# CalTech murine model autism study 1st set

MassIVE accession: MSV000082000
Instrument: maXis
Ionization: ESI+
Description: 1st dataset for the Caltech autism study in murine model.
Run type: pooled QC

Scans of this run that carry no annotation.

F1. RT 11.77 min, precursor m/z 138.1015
big peaks, 20-100%: 138.1018
mid-size peaks, 5-20%: 80.9453, 97.0765, 116.9709, 119.9553

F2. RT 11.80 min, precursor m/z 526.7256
big peaks, 20-100%: 190.8999
mid-size peaks, 5-20%: 95.0471, 180.9163, 184.8870, 188.9055, 197.9398, 205.1005, 208.9111, 215.0913, 247.2427, 255.2041, 259.9034, 286.8098, 298.9345, 319.6717, 342.0162, 352.7992, 356.9141, 438.7785, 443.3325, 444.7130, 444.8537, 480.5244, 481.8961, 483.7234, 523.5913, 524.6158, 524.8410

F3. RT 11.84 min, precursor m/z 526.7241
big peaks, 20-100%: 190.9004, 208.9122
mid-size peaks, 5-20%: 80.9470, 103.0426, 158.9651, 162.9049, 175.0474, 184.0726, 184.8831, 189.0209, 214.1211, 251.9613, 254.2834, 268.2970, 277.0749, 284.8016, 315.2346, 324.6935, 341.1653, 414.8295, 443.3217, 444.3209, 464.2227, 465.1160, 471.1681, 482.9426, 507.5736, 523.5911

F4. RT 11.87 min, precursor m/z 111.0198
big peaks, 20-100%: 97.0098, 98.0082, 100.0131, 106.0133, 109.0180
mid-size peaks, 5-20%: 78.9993, 88.0044, 107.0101

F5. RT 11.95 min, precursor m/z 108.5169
big peaks, 20-100%: 98.0138, 99.5161, 108.5138

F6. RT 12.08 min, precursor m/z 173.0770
big peaks, 20-100%: 130.0598, 173.0775
mid-size peaks, 5-20%: 131.0800

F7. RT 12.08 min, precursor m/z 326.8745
big peaks, 20-100%: 90.9754, 158.9635, 191.8855, 220.8667, 261.8950
mid-size peaks, 5-20%: 108.9878, 116.9748, 208.9151, 215.8866, 221.8706, 228.8942, 230.8648, 231.8751, 233.8585, 233.8987, 235.8813, 243.8841, 245.8830, 251.8890, 263.8842, 269.8719, 279.9039, 283.8746, 285.1469, 286.1345, 304.9092, 305.6891, 325.1864

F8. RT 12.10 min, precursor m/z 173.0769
big peaks, 20-100%: 173.0770
mid-size peaks, 5-20%: 101.1068, 129.0902, 130.0388, 130.0610, 132.0974

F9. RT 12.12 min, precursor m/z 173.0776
big peaks, 20-100%: 173.0770
mid-size peaks, 5-20%: 130.0599, 133.9310, 134.0983, 140.1127, 159.0984
small peaks, 0-5%: 132.0677

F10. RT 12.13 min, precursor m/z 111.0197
big peaks, 20-100%: 89.0042, 97.0089, 98.0061, 106.0125, 107.0114
mid-size peaks, 5-20%: 88.0064, 92.9034, 100.0104, 109.0036

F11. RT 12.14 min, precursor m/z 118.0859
big peaks, 20-100%: 118.0862
mid-size peaks, 5-20%: 116.0283

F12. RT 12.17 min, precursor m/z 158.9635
big peaks, 20-100%: 90.9762
mid-size peaks, 5-20%: 100.0484, 133.0724, 158.9651

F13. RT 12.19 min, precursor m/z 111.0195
big peaks, 20-100%: 78.9980, 87.0030, 88.0044, 97.0112, 100.0137, 109.0188
mid-size peaks, 5-20%: 106.0109
small peaks, 0-5%: 88.0544, 99.0094

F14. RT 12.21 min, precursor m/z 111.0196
big peaks, 20-100%: 97.0102, 100.0133, 106.0160, 109.0184
mid-size peaks, 5-20%: 88.0001, 89.0020, 96.9862, 109.0748

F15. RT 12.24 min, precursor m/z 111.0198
big peaks, 20-100%: 97.0096, 98.0116, 100.0048, 106.0181
mid-size peaks, 5-20%: 78.9965, 88.0066, 88.9982, 107.0095, 109.0201

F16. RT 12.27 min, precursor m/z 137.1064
big peaks, 20-100%: 137.1070
mid-size peaks, 5-20%: 118.9570, 121.0654

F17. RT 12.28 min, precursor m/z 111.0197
big peaks, 20-100%: 83.9973, 87.9826, 88.0024, 96.9950, 97.0074, 97.9908, 100.0113, 101.0104, 106.0121, 109.0216

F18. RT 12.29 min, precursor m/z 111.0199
big peaks, 20-100%: 88.0030, 89.0016, 91.0081, 97.0105, 101.0134, 106.0130, 107.0148, 109.0175, 111.0218

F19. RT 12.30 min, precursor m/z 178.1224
big peaks, 20-100%: 119.0501, 178.1246
mid-size peaks, 5-20%: 91.0520, 122.0584, 135.0903, 135.9221, 138.0966, 146.0210, 164.1009

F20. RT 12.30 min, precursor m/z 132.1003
big peaks, 20-100%: 83.9944, 88.0043, 97.0086, 98.0065, 100.0110, 101.0055, 111.0206, 112.0146, 115.9623, 120.0223, 121.0235, 121.9733, 132.0989
mid-size peaks, 5-20%: 86.0970, 89.0028, 90.9769, 121.9443

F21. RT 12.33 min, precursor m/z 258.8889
big peaks, 20-100%: 90.9754
mid-size peaks, 5-20%: 117.9801, 170.0726, 174.0542, 177.1129, 183.0923, 185.0941, 190.8995, 212.1104, 216.0967, 218.1496, 257.1299

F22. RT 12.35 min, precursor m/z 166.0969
big peaks, 20-100%: 124.0868, 166.0987
mid-size peaks, 5-20%: 80.9474, 121.0487, 125.0722, 125.0866, 147.9274

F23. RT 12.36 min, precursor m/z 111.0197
big peaks, 20-100%: 88.0049, 97.0082, 100.0125, 106.0146
mid-size peaks, 5-20%: 75.9463, 78.9979, 84.0427, 98.0069, 106.0658, 108.1468, 108.9146

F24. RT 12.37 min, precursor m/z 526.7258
big peaks, 20-100%: 184.8865, 190.9011, 523.6007
mid-size peaks, 5-20%: 80.9491, 150.1330, 158.9583, 168.0396, 191.9021, 192.9079, 208.9109, 216.9189, 220.9583, 226.9541, 239.0608, 324.8074, 329.0845, 337.1563, 344.7461, 372.1296, 385.2707, 391.0388, 406.7426, 456.8390, 463.2047, 463.9839, 483.9783, 501.8809, 507.5425

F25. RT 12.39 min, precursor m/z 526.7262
big peaks, 20-100%: 158.9601, 188.9125, 190.8998, 506.5230, 523.6066
mid-size peaks, 5-20%: 80.9466, 107.9657, 132.9860, 147.9077, 191.8995, 200.1031, 201.0262, 208.9156, 222.9728, 224.8800, 227.0123, 227.9550, 231.0826, 238.9011, 241.0268, 244.8492, 268.2987, 301.0107, 313.9110, 356.8947, 357.1502, 410.8002, 483.7231

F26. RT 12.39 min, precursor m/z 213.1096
big peaks, 20-100%: 213.1123
mid-size peaks, 5-20%: 84.0447, 130.0874, 131.0884, 170.0830, 185.0943

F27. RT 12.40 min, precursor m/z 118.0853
big peaks, 20-100%: 118.0865
mid-size peaks, 5-20%: 106.0168

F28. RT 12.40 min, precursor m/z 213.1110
big peaks, 20-100%: 213.1138
mid-size peaks, 5-20%: 97.0632, 130.0833
small peaks, 0-5%: 173.0925, 196.0853

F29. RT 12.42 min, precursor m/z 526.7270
big peaks, 20-100%: 190.9013, 226.9501, 523.5995
mid-size peaks, 5-20%: 90.9761, 107.9628, 114.8775, 133.0848, 176.9736, 184.8889, 190.0182, 208.9148, 242.8481, 253.8444, 269.1345, 303.0463, 313.1781, 337.1109, 356.1627, 357.1370, 377.9893, 390.3228, 400.9516, 447.3282, 460.9644, 483.1186, 514.8408, 521.7629, 524.6083

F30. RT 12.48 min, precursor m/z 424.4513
big peaks, 20-100%: 424.4507
mid-size peaks, 5-20%: 184.8903, 228.2264
small peaks, 0-5%: 90.9631, 90.9781, 125.0269, 152.1081, 172.1718, 200.2006, 203.0205, 218.9198, 237.0365, 242.2746, 258.8950, 258.9615, 282.9812, 284.2885, 286.0942, 288.1314, 293.9827, 354.0750, 367.1522, 378.6870, 383.3017, 385.2613, 402.9947, 422.0717, 422.2780

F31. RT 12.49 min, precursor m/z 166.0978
big peaks, 20-100%: 124.0839, 166.0996
mid-size peaks, 5-20%: 83.0594, 125.0823, 148.0869
small peaks, 0-5%: 80.9486

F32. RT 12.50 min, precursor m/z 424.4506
big peaks, 20-100%: 424.4512
mid-size peaks, 5-20%: 90.9770, 161.9708
small peaks, 0-5%: 121.0276, 134.9986, 142.1608, 184.8886, 188.9042, 202.1865, 208.8731, 208.8947, 217.9510, 218.9100, 220.9548, 250.8792, 256.8915, 284.8063, 289.1724, 298.9698, 310.9025, 335.1509, 339.1524, 346.7207, 359.2099, 365.1440, 381.9540, 407.3359, 422.2261

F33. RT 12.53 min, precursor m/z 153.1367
big peaks, 20-100%: 153.1375
mid-size peaks, 5-20%: 104.0269, 111.0912, 135.1127
small peaks, 0-5%: 108.0430, 112.9081, 116.0885, 148.0272

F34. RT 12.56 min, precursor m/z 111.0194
big peaks, 20-100%: 88.0060, 97.0092, 106.0154, 109.0203
mid-size peaks, 5-20%: 83.0610

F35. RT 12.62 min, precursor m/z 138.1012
big peaks, 20-100%: 138.0996
mid-size peaks, 5-20%: 97.0636, 105.9337, 125.9593

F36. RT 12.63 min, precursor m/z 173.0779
big peaks, 20-100%: 173.0794
mid-size peaks, 5-20%: 130.0600

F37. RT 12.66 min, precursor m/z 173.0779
big peaks, 20-100%: 173.0772
mid-size peaks, 5-20%: 101.0705, 130.0608

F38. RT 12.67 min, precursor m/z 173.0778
big peaks, 20-100%: 130.0616, 173.0781
mid-size peaks, 5-20%: 129.9759, 130.0843

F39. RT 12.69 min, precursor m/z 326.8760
big peaks, 20-100%: 90.9753, 158.9644, 238.8774, 261.8941, 279.9035
mid-size peaks, 5-20%: 80.9467, 83.0231, 162.9025, 177.9550, 191.0017, 195.8777, 214.9824, 216.9160, 220.8681, 222.8591, 230.8884, 233.8948, 237.1145, 243.8838, 245.8896, 262.2029, 262.8945, 263.8833, 279.8460, 282.1264, 286.9020, 302.9226, 304.9160

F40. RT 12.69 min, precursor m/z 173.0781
big peaks, 20-100%: 173.0786
mid-size peaks, 5-20%: 130.0592
small peaks, 0-5%: 130.0970, 154.0382, 155.1000

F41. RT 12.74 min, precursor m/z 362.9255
big peaks, 20-100%: 158.9625, 226.9495
mid-size peaks, 5-20%: 80.9473, 90.9777, 209.2485, 248.0300, 252.8688, 296.8567, 305.2153, 358.8101, 361.1573, 361.1876
small peaks, 0-5%: 82.0652, 82.9472, 107.9657, 180.0319, 190.8943, 192.8976, 196.8665, 227.9497, 231.0923, 271.1837, 294.9415, 296.1088, 296.9922, 306.1445, 319.9957, 343.1113

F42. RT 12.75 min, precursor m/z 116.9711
big peaks, 20-100%: 116.9716
mid-size peaks, 5-20%: 92.9442, 95.9510, 98.0979

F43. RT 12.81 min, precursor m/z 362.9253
big peaks, 20-100%: 90.9752, 158.9608, 226.9486
mid-size peaks, 5-20%: 108.9899, 125.0350, 190.9008, 216.9224, 217.0463, 222.0114, 225.7600, 226.0303, 227.0794, 228.9572, 263.2434, 271.0454, 280.1311, 299.0016, 318.0817, 339.9892, 361.1628, 361.2119
small peaks, 0-5%: 123.0415, 229.9939, 299.8807, 300.8066, 305.1172

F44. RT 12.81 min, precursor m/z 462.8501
big peaks, 20-100%: 90.9764, 158.9579, 226.9482
mid-size peaks, 5-20%: 133.9868, 170.0146, 177.0110, 183.1115, 206.9384, 222.0590, 226.0366, 226.9191, 227.2882, 237.1098, 251.0801, 256.8871, 304.8906, 316.9437, 333.0147, 346.9478, 392.9215, 392.9519, 406.0448, 413.9567, 420.9045, 440.9489, 460.2900, 461.2618, 461.3236

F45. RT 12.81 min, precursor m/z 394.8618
big peaks, 20-100%: 90.9766, 158.9614, 226.9523
mid-size peaks, 5-20%: 104.0083, 104.9916, 161.0173, 162.9909, 170.0276, 182.8940, 184.0253, 206.8919, 221.1066, 225.8811, 226.9117, 227.0063, 230.8789, 258.9886, 268.2284, 269.0083, 295.0929, 297.9752, 327.2299, 352.9679, 354.0718, 356.2069, 379.3142
small peaks, 0-5%: 284.7975

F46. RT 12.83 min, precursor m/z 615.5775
big peaks, 20-100%: 615.5816
mid-size peaks, 5-20%: 216.9211
small peaks, 0-5%: 128.9538, 132.0026, 132.9826, 184.8884, 203.0635, 211.9594, 226.9492, 231.9657, 244.8363, 275.1090, 276.8795, 277.0058, 305.9660, 338.9458, 371.9034, 381.0507, 445.0152, 451.2662, 476.1168, 497.9969, 569.6360, 569.9814, 611.8856, 612.0113, 613.4811, 613.5601

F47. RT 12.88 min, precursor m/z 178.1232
big peaks, 20-100%: 178.1236
mid-size peaks, 5-20%: 91.0521, 108.0562, 114.9428, 119.0503, 135.9285, 137.0968, 161.1095
small peaks, 0-5%: 155.9351, 171.9482

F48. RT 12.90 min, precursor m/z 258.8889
big peaks, 20-100%: 90.9766
mid-size peaks, 5-20%: 93.0711, 115.0892, 115.9640, 173.0815, 175.0788, 186.1041, 190.0181, 201.0635, 212.1119, 214.9584, 217.1087, 220.8679, 229.1305, 240.0949, 253.9075, 257.1167, 257.1357
small peaks, 0-5%: 189.0528

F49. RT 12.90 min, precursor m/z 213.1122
big peaks, 20-100%: 213.1119
mid-size peaks, 5-20%: 146.0814, 173.0944

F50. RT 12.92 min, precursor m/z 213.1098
big peaks, 20-100%: 213.1111
mid-size peaks, 5-20%: 130.0845, 130.9679, 170.0441, 170.0901, 198.0928

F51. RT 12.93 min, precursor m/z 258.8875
big peaks, 20-100%: 90.9762
mid-size peaks, 5-20%: 117.9750, 132.8709, 155.9646, 175.0163, 190.0233, 211.0917, 212.1044, 217.0846, 230.8666, 245.0639, 257.1344
